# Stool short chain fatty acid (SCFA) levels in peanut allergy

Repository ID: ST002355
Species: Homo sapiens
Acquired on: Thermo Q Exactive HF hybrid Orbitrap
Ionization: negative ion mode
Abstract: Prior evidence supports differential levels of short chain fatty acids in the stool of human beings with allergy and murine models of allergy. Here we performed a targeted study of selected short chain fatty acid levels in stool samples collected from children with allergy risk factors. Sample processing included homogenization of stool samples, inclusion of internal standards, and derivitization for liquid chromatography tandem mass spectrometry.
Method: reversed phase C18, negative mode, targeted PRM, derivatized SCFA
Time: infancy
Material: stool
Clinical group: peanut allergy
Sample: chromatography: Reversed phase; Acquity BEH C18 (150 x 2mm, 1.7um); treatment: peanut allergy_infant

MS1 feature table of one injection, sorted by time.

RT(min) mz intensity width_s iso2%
8.44 228.9602 6.6e3 48 -
8.45 290.9495 5.1e3 12 -
8.45 492.8063 4.8e3 3 -
8.45 350.9242 1.0e4 46 -
8.45 264.9096 8.1e3 4 -
8.45 377.8444 7.3e3 58 -
8.45 153.9811 5.0e3 4 -
8.46 199.8987 8.5e3 3 -
8.46 235.8639 5.2e3 2 -
8.46 436.0746 7.6e3 3 -
8.46 334.8811 4.6e3 5 -
8.47 396.9902 9.0e3 3 -
8.47 306.0735 6.5e3 2 -
8.47 420.8603 4.6e3 13 -
8.47 491.0280 5.7e3 2 -
8.47 398.9880 5.3e3 3 -
8.47 263.8896 4.8e3 10 -
8.48 384.1321 7.6e3 3 -
8.48 375.8442 7.0e3 19 -
8.48 430.0576 5.9e3 3 -
8.48 239.1289 5.3e3 14 -
8.48 226.9180 1.7e4 57 -
8.48 234.1581 6.3e3 44 -
8.48 271.9022 5.0e3 15 -
8.49 190.8880 6.5e3 57 -
8.49 288.9150 5.2e3 14 -
8.49 298.8878 4.9e3 21 -
8.49 199.8992 8.8e3 2 -
8.49 196.0248 7.6e3 17 -
8.49 256.9374 5.7e3 44 -
8.49 416.8474 4.7e3 6 -
8.50 171.0657 1.1e4 60 -
8.50 191.1073 4.6e3 10 -
8.50 215.0097 1.9e4 4 -
8.50 373.9056 9.9e3 50 -
8.50 307.1417 6.0e3 3 -
8.50 157.0863 5.4e3 12 -
8.51 217.8654 1.8e4 59 -
8.51 210.9297 5.1e3 12 -
8.51 207.9758 4.6e3 7 -
8.51 431.1329 6.0e3 3 -
8.51 267.8871 5.1e3 14 -
8.52 174.9137 2.1e4 8 -
8.52 209.9211 5.5e3 11 -
8.52 354.8963 5.0e3 1 -
8.52 433.8374 4.7e3 10 -
8.53 324.8592 7.1e3 57 -
8.53 165.9300 5.3e3 8 -
8.53 171.0194 4.9e3 10 -
8.53 187.8732 4.6e3 5 -
8.53 366.8879 5.5e3 10 -
8.53 364.8785 5.3e3 9 -
8.53 181.0162 8.8e3 3 -
8.53 295.8821 5.4e3 20 -
8.53 183.9126 5.1e3 5 -
8.53 441.8934 4.9e3 5 -
8.54 235.9909 1.0e4 3 -
8.54 198.9222 5.2e3 9 -
8.54 207.9846 4.9e3 3 -
8.55 220.9128 4.7e3 6 -
8.55 164.8965 4.7e3 6 -
8.55 174.9955 1.7e4 3 -
8.55 280.9386 5.0e3 2 -
8.56 174.9147 2.2e4 3 -
8.56 235.8614 1.2e4 12 -
8.56 337.8896 1.1e4 60 -
8.56 300.9195 5.4e3 37 -
8.56 460.8575 5.2e3 21 -
8.56 199.8992 8.6e3 11 -
8.56 213.1131 8.5e3 6 -
8.57 196.9466 8.7e3 12 -
8.57 187.9340 5.7e3 57 -
8.58 166.9260 6.9e3 23 -
8.58 256.9209 5.1e3 20 -
8.59 261.8927 7.5e3 14 -
8.59 218.9702 6.0e3 25 -
8.59 410.8786 5.5e3 14 -
8.60 448.2255 4.7e3 4 -
8.61 209.9211 4.9e3 3 -
8.61 263.8897 4.6e3 5 -
8.62 380.2378 2.0e4 14 -
8.62 222.0520 1.9e4 3 -
8.62 228.9636 6.6e3 53 -
8.62 355.8937 5.3e3 3 -
8.62 363.8763 5.0e3 4 -
8.63 401.8832 4.8e3 7 -
8.63 219.9231 1.0e4 5 -
8.63 415.8673 6.8e3 37 -
8.63 272.9446 6.1e3 23 -
8.63 324.9430 5.8e3 42 -
8.64 469.0307 7.4e3 4 -
8.64 348.8595 5.3e3 2 -
8.64 188.9072 4.8e3 13 -
8.64 456.1282 1.2e4 3 -
8.65 485.0056 2.8e4 3 72
8.65 472.0842 8.8e3 3 -
8.65 352.8726 6.3e3 34 -
8.65 485.0742 6.1e3 2 -
8.65 207.9843 5.7e3 22 -
8.65 235.9904 1.2e4 13 -
